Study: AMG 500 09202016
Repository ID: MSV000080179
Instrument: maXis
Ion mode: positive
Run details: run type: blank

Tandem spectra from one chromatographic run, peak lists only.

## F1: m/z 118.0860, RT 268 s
118.0870 999
101.0462 139

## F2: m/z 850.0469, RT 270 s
850.0514 162
809.0067 328
807.9987 999
675.9800 161
563.9626 107
339.9412 139
320.9195 137
319.9377 92
246.9170 120
245.9368 115

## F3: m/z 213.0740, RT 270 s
213.0744 999
195.1198 150
154.1240 208

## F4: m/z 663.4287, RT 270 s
663.4276 999
661.8981 36
661.2683 31
612.2440 28
586.6870 27
583.7941 26
227.1996 48
184.8930 25
135.0794 34
133.0871 34

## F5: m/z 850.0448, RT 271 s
850.0494 57
808.9925 93
808.0002 999
676.0040 86
675.9712 81
563.9638 102
299.9329 81
246.9167 62
245.9369 136
227.2148 54

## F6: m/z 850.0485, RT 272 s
850.0495 128
809.0058 206
808.0010 999
675.9721 103
563.9658 71
431.9525 55
246.9321 63
245.9372 220
243.9417 55
238.9534 55

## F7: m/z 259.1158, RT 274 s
259.1169 999
257.1252 24
253.8245 17
228.9088 22
212.2364 37
172.1147 28
125.1337 34
113.0593 34

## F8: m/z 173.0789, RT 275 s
173.0781 999
150.0190 143
132.0054 69
108.9122 67

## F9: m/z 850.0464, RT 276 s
850.0507 135
809.0145 132
808.0021 999
675.9760 138
543.9631 119
523.9561 54
461.9966 56
431.9460 64
320.9171 51
245.9378 136

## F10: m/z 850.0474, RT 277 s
850.0379 115
810.0128 55
809.0040 222
807.9998 999
675.9908 125
655.9654 107
563.9540 59
431.9438 55
246.9191 152
245.9392 255

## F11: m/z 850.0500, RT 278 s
850.0489 154
810.0073 75
809.0026 185
807.9957 999
675.9808 112
247.9305 64
246.9193 68
245.9392 165
243.9474 71
185.9500 71

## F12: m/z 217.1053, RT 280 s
217.1039 999
202.1207 22
193.9576 33
192.9113 25
188.1083 30
185.1014 47
135.0063 27
133.0973 30
129.0556 32
87.0439 34

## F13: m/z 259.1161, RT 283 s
259.1158 999
256.0438 20
216.0542 33
208.8850 19
207.8768 28
204.8952 31
188.1532 26
173.8741 32
146.1108 24
103.8968 24

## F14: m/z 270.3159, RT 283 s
270.3178 999
213.1264 41
169.1174 45
158.1835 117
148.0834 17

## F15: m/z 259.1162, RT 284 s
259.1156 999
245.0301 26
241.2478 22
241.1460 21
240.2701 30
234.9490 28
231.2472 22
179.0993 22
164.9075 18
123.0043 38

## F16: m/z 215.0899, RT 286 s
215.0884 999
205.9296 12
187.0234 25
170.0780 37
83.0843 48

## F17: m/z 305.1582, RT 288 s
305.1574 999
303.3111 631
303.1449 729
247.1977 125
243.2141 152
196.9764 160
183.1709 182
171.0129 140
139.0049 186
105.0717 148

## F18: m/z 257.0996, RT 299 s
257.1017 999
254.1566 78
234.9381 55
223.2050 48
214.2471 87
174.0801 62
156.0756 48
111.1160 82
101.0799 60
89.0585 78

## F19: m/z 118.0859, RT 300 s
118.0869 999
100.0758 133

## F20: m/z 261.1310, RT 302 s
261.1311 999
259.1168 108
224.9486 50
218.0803 22
139.1014 45
129.0688 19
97.0980 33

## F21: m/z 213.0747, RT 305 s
201.9197 999
186.0618 878

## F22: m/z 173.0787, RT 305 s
173.0794 999
167.9780 117
145.1001 88
131.9312 44
127.1144 91
109.1019 176

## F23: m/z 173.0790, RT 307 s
173.0801 999
150.0119 80
137.9633 89
134.0992 76
87.0405 101
86.0921 78

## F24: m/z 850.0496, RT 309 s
850.0518 92
809.0058 157
807.9991 999
695.9856 92
675.9906 253
563.9680 100
523.9464 71
319.9382 87
245.9345 90
168.8672 63

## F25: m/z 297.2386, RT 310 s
297.2395 999
295.2007 59
285.9010 55
262.2228 59
202.1108 64
159.1356 70
121.1030 72
101.0599 70
95.0836 64
87.0434 82

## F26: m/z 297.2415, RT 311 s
297.2390 999
280.2359 81
269.2493 43
257.2446 75
254.2911 73
232.8783 102
201.8648 55
156.1022 85
97.0977 36
95.0838 79

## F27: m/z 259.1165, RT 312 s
259.1155 999
257.3084 25
257.1028 23
231.9031 23
230.2466 37
169.1965 23
102.9899 22
99.1160 28
90.0628 34
85.0999 24

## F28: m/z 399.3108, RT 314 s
399.3080 999
397.2523 130
387.2585 49
337.3184 54
324.9910 46
221.1310 57
177.0068 44
175.1096 46
124.1153 44
109.0646 63

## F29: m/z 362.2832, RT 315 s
344.2736 232
326.3014 232
308.2975 999
302.2017 97
301.1176 89
210.1358 76
193.0442 94
184.8928 76
113.1135 86
109.0989 70

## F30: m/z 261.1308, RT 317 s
261.1306 999
259.1166 115
244.1411 34
233.9020 23
233.1190 41
227.1377 44
175.1569 62
159.0891 49
133.0851 71

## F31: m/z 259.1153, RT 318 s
259.1153 999
257.1003 20
234.9506 23
148.0773 25
147.1160 48
144.0921 25
83.0849 23

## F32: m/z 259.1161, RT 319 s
259.1157 999
237.8751 25
235.9427 16
213.0741 23
193.8184 11
175.1195 11
169.9302 24
144.0847 25
138.8994 31

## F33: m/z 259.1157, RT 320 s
259.1154 999
257.0973 31
256.7533 16
240.2655 24
223.0216 40
217.0636 37
199.1301 31
179.1105 30
75.1011 12
75.0420 38

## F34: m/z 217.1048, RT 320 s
217.1038 999
210.9166 25
166.9072 22

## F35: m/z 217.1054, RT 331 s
217.1046 999
180.0952 27
161.1108 42
133.0772 87
87.0425 56

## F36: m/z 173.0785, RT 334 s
173.0796 999
132.0997 128
127.1121 165
121.9681 125
87.0382 98

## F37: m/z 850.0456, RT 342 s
850.0537 124
808.9941 154
808.0040 999
675.9808 161
563.9636 172
451.9537 76
299.9262 121
289.9463 79
245.9444 153
212.9143 89

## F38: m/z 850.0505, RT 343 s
850.0554 99
809.0028 143
808.0025 999
675.9810 145
563.9789 39
471.9604 38
451.9491 37
318.7269 35
245.9410 52
185.9453 44

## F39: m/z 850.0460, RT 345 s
850.0498 142
808.9926 216
807.9998 999
675.9822 103
543.9539 56
319.9338 67
317.9360 78
246.9183 112
245.9384 181
182.9731 55

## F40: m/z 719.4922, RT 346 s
719.4946 999
477.3156 22
463.2604 22
455.3373 24
284.2652 34
245.1154 30
217.1093 22
184.0710 37
140.0547 23
112.0291 27

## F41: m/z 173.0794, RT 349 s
173.0811 999
143.1822 134
112.0780 70
109.0993 123

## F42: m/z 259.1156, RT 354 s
259.1161 999
257.2682 112
257.2394 56
240.2643 33
187.1484 50
175.0538 77
135.1212 62

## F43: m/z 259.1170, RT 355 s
259.1169 999
257.2640 22
241.0459 25
240.2843 34
215.0971 25
171.0546 23
151.1436 20
97.0973 22
89.0575 23
83.0491 33

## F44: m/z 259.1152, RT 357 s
259.1161 999
257.2661 63
242.2132 40
186.1024 31
186.0723 47

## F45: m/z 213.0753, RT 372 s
213.0748 999
195.1192 178
151.0916 188
137.1340 199
117.0395 105
97.1001 115

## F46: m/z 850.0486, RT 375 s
850.0541 114
809.0106 132
808.0015 999
675.9760 77
543.9556 37
245.9378 111
233.1748 40
212.9135 43
175.1351 49
87.0435 38

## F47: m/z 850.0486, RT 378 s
809.0040 142
808.0006 999
807.9276 57
563.9783 42
317.9370 60
248.9140 45
245.9381 103
175.1321 78
146.1113 53
117.0903 104

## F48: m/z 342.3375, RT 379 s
324.3234 357
265.2128 119
207.1241 111
187.1507 115
109.1002 107
95.0844 163
87.0428 151
76.0750 999

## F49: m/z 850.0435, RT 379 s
850.0502 183
810.0154 78
809.0057 206
808.0005 999
675.9849 111
563.9695 63
543.9684 95
359.9487 62
248.9168 70
245.9341 121

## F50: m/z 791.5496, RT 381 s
791.5457 999
789.5318 59
665.7840 27
411.2452 25
359.2463 29
311.2898 58
184.0756 42
171.1414 23
145.0893 24
95.0842 25

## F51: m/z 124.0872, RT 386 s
124.0875 999
83.0572 49

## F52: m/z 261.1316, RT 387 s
261.1343 999
259.1133 135
254.8951 84
220.8773 37
217.1323 40
200.0638 38
190.8775 59
189.1126 54
187.1003 23
158.0839 56

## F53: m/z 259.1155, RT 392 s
259.1161 999
257.2499 120
257.0991 24
236.8959 19
191.1676 29
163.1555 27
117.0728 27
97.0604 23
89.0632 35
85.0994 13

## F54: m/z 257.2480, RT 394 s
257.2509 999
242.2034 74
191.1699 129
153.1363 93
145.1241 76
121.1035 86
109.0960 81
95.0823 69
83.0696 88
75.0436 79

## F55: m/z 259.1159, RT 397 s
259.1152 999
257.2448 94
257.0923 65
249.2516 31
159.0802 42
144.0665 32
127.1081 43
117.0875 40
89.0569 37
83.0498 33

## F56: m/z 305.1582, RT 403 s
305.1546 999
303.1389 447
303.1125 81
303.0199 97
262.8314 48
215.1789 46
199.1729 102
189.1596 92
121.9622 73

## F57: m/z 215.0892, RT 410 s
215.0888 999
198.1445 22
150.1347 16
125.0402 24
109.0650 25

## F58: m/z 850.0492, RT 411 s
808.9983 217
808.0002 999
675.9835 121
563.9672 78
319.9357 136
248.9146 66
246.9202 70
245.9391 208
243.9458 60
227.9284 65

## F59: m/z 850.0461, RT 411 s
850.0422 117
808.9987 179
807.9988 999
675.9827 80
655.9805 79
451.9596 51
407.2950 47
246.9245 55
245.9371 161
228.9066 78

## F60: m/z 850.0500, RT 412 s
850.0482 234
809.0044 249
807.9995 999
675.9802 48
655.9714 49
471.9572 49
246.9102 68
245.9365 165
149.9457 57
117.0905 59

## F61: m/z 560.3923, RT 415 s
560.3922 999
558.3823 241
500.3729 116
389.2455 92
388.2433 78
305.1755 142
299.2495 116
254.1372 82
234.0466 70
197.0849 78

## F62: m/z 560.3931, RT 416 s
560.3937 999
558.3765 126
500.3823 28
388.2434 27
303.1591 26
289.2033 25
172.1207 28
149.0535 33
145.1027 33
117.0932 33

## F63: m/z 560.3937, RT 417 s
560.3940 999
558.3740 170
515.3193 26
500.3642 55
498.3564 25
243.2859 23
236.1237 23
218.1190 25
208.1329 25
203.9034 25

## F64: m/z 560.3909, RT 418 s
560.3932 999
558.3777 111
500.3576 36
448.2721 38
429.2680 31
388.2569 44
376.1865 29
335.1696 32
255.1537 30
190.1231 36

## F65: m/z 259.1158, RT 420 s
259.1156 999
229.0892 32
215.0950 35
97.0674 46

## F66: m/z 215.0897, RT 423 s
215.0895 999
127.1098 12

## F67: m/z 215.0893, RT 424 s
215.0891 999
173.2170 68
169.1045 29
154.0533 40

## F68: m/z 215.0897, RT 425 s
215.0886 999
133.0799 52
121.0983 73

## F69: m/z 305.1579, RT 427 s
305.1579 999
303.2726 129
303.1404 578
303.1061 112
217.1185 126
203.9358 95
163.9052 119
152.9380 102
146.9144 88
137.0250 95

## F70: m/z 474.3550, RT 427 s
474.3539 999
472.3369 119
457.3795 18
362.2295 49
362.0549 56
326.9292 38
210.1127 35
172.0521 22
121.0987 34
95.0869 37

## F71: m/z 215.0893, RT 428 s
215.0875 999
197.1828 22
192.9150 62
161.0938 48

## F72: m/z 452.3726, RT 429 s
303.8234 117
229.1270 243
228.1250 999
210.1099 238
200.1263 195
195.9664 103
192.0970 149
164.1093 129
138.1011 103
136.1139 332

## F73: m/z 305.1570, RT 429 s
305.1564 999
303.3255 76
303.1387 415
123.0952 136

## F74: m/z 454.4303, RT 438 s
454.4280 327
437.4186 509
436.4188 999
413.2652 186
408.4219 110
270.3131 291
185.1442 97
184.1362 300
166.1224 95
85.0991 85

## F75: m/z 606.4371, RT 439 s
606.4368 845
434.2851 265
323.1650 142
322.1674 999
304.1588 299
288.2800 75
276.1582 194
258.1508 78
217.1216 124
215.0935 107

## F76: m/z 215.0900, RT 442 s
215.0900 999
186.1852 60
176.1208 48
175.1127 57
173.0820 67
98.0963 24
98.0574 59

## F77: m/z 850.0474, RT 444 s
850.0480 196
846.6032 92
809.0027 167
808.0037 999
675.9808 199
563.9671 104
319.9387 82
248.9215 67
247.9313 62
243.9421 83

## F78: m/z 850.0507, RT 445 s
850.0491 107
808.9995 189
807.9979 999
675.9747 250
543.9616 88
451.9544 104
413.2580 122
319.9369 91
246.9190 92
245.9375 172

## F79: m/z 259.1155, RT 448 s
259.1147 999
203.8849 60
140.9642 161
132.0798 33
130.0945 24

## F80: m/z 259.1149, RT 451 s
259.1147 999
257.1588 44
170.0873 31
109.0878 19

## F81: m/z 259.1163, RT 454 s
259.1153 999
231.2567 37
105.0446 25
103.0777 47

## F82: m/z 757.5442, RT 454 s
757.5436 999
754.5865 36
738.5980 42
698.5999 30
696.5666 29
255.2113 45
228.2025 35
227.1997 57
184.0747 54
121.0616 30

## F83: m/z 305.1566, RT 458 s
305.1535 999
303.2225 50
303.1861 96
303.1394 557
303.1046 119
228.0401 127
200.1698 81
199.1714 65

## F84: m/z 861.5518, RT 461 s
693.3641 236
637.3014 498
581.2379 533
528.3052 367
527.3011 999
471.2386 811
415.1750 651
219.1744 276
163.1126 831
149.0602 227

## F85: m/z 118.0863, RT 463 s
118.0863 999
90.0385 100

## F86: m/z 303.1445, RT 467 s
301.1306 935
284.8085 574
204.1477 701
191.1851 744
187.1501 616
164.9122 637
128.0849 723
87.0454 999

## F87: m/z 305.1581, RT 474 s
305.1559 999
303.1390 358
303.0528 46
286.2263 27
285.8853 70
223.0941 50
199.1095 56
179.1035 68
81.0709 101

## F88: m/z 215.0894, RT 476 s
215.0889 999
197.1005 29
186.1617 22
179.1453 28
146.0717 27
138.0950 27
122.0297 17

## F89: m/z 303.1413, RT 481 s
303.1418 999
301.1260 76
259.1685 68
237.7564 59
236.2326 45
199.1697 178
95.0854 104

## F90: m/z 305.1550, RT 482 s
303.1414 999
242.8856 99
171.0876 124
113.0600 69

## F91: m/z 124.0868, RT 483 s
124.0859 999
83.0580 127

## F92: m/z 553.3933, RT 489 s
553.3907 999
551.6333 96
551.4033 46
550.9066 57
550.6241 152
550.5325 73
314.1838 101
313.1820 531
310.3623 44
138.1040 44

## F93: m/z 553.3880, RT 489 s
553.3943 999
551.6395 144
551.3554 89
550.6263 143
313.2771 76
313.1796 498
312.1675 60
295.2685 79
264.2750 60
237.2224 65

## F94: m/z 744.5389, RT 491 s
744.5389 999
742.5485 346
741.5483 633
684.5225 59
572.3935 108
460.2556 38
308.1485 43
305.1729 29
269.1080 45
175.1307 31

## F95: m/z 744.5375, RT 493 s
744.5347 999
742.5286 294
741.5505 375
685.5212 77
684.5192 135
572.3989 146
308.1506 72
288.1208 67
251.0929 145
117.0925 77

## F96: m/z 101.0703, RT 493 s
101.0724 999
88.0212 449
84.1163 512

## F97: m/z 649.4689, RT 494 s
649.4627 999
647.4504 495
537.3405 137
535.3157 51
425.2190 109
294.1395 92
213.0796 79
193.0495 56
151.1524 52
131.0836 54

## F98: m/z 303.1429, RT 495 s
303.1398 981
301.1231 999
299.2114 77
214.0769 127
199.1773 145
165.0923 158
102.0936 172

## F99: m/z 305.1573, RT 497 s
305.1566 999
303.1408 788
287.2430 195
263.1693 132
258.1071 119
233.1083 89
205.1730 79

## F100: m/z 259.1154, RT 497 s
259.1165 999
257.2716 14
257.1612 12
257.1141 22
241.1934 14
226.8998 18
136.0891 25
123.1167 21

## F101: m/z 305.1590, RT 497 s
303.3003 59
303.1427 999
199.1713 153
125.0815 118
121.1027 160

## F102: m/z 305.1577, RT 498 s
305.1604 784
303.2230 86
303.1424 999
257.1011 83
217.0197 143
199.1713 112
175.0947 83
166.0351 109
121.0288 97
94.0711 120

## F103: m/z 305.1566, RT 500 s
305.1577 999
303.1438 390
303.1016 55
285.2794 71
277.1377 55
259.1147 59
199.1710 92
183.1226 73
179.1018 50
164.1058 97

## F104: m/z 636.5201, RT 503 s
282.1341 543
280.1200 117
265.1253 161
264.1239 999
262.1057 134
236.1281 79
225.0753 122
220.0987 73
218.1148 58
163.1114 74

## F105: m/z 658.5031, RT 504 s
658.5023 999
656.4951 271
595.5129 35
546.3816 98
544.3608 60
434.2466 121
327.0757 43
254.9975 43
225.0775 60
98.9839 39

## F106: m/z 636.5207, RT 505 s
283.1346 80
282.1340 503
280.1162 239
265.1265 196
264.1227 999
262.1080 186
225.0779 98
190.1233 87
163.1149 94
150.0931 79

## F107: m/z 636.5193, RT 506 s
282.1320 414
280.1190 231
265.1270 130
264.1235 999
262.1114 110
236.1294 94
192.1396 151
190.1212 98
163.1098 161
150.0932 92

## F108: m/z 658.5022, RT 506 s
658.5002 999
656.4821 166
655.4963 38
547.3809 67
546.3727 161
544.3496 43
434.2514 132
432.2424 42
320.1047 38
87.0413 53

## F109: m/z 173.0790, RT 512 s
173.0781 999
153.9592 147
109.0972 152
84.0777 191

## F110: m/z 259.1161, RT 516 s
259.1147 999
257.2783 14
240.2037 12
229.1392 21
174.1880 20

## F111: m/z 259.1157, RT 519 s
259.1153 999
257.1058 29
240.1940 31
212.2362 38
146.9746 46
134.0926 31
134.0719 32

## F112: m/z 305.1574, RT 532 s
305.1580 999
303.1403 329
199.1727 86
190.0772 53
151.1009 59
150.9478 57
123.0843 57
121.0467 48
113.0646 53
83.0817 47

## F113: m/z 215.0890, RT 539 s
215.0901 999
197.1541 24
197.1227 28
179.1412 37
170.1120 38
161.1380 31
130.0591 36
96.0905 31

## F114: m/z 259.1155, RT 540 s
259.1156 999
257.2699 18
169.1186 23
155.0619 18
141.0670 21
121.1016 17

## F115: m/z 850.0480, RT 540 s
850.0473 105
808.9991 111
808.0023 999
675.9833 81
543.9752 44
283.2646 49
247.9305 50
246.9221 67
245.9386 109
117.0889 95

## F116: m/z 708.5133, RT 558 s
708.5132 333
664.4608 622
663.4516 999
607.3906 227
551.3297 269
496.2700 177
495.2667 999
439.2025 589
383.1440 213
327.0803 382

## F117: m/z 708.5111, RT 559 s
708.5132 115
664.4554 335
663.4533 999
607.3907 196
551.3280 252
496.2692 315
495.2638 513
439.2042 417
383.1348 142
327.0775 507

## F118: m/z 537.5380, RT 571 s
537.5389 549
327.3402 22
300.3097 101
299.3072 579
283.2840 195
282.2809 999
281.2963 319
254.2442 22
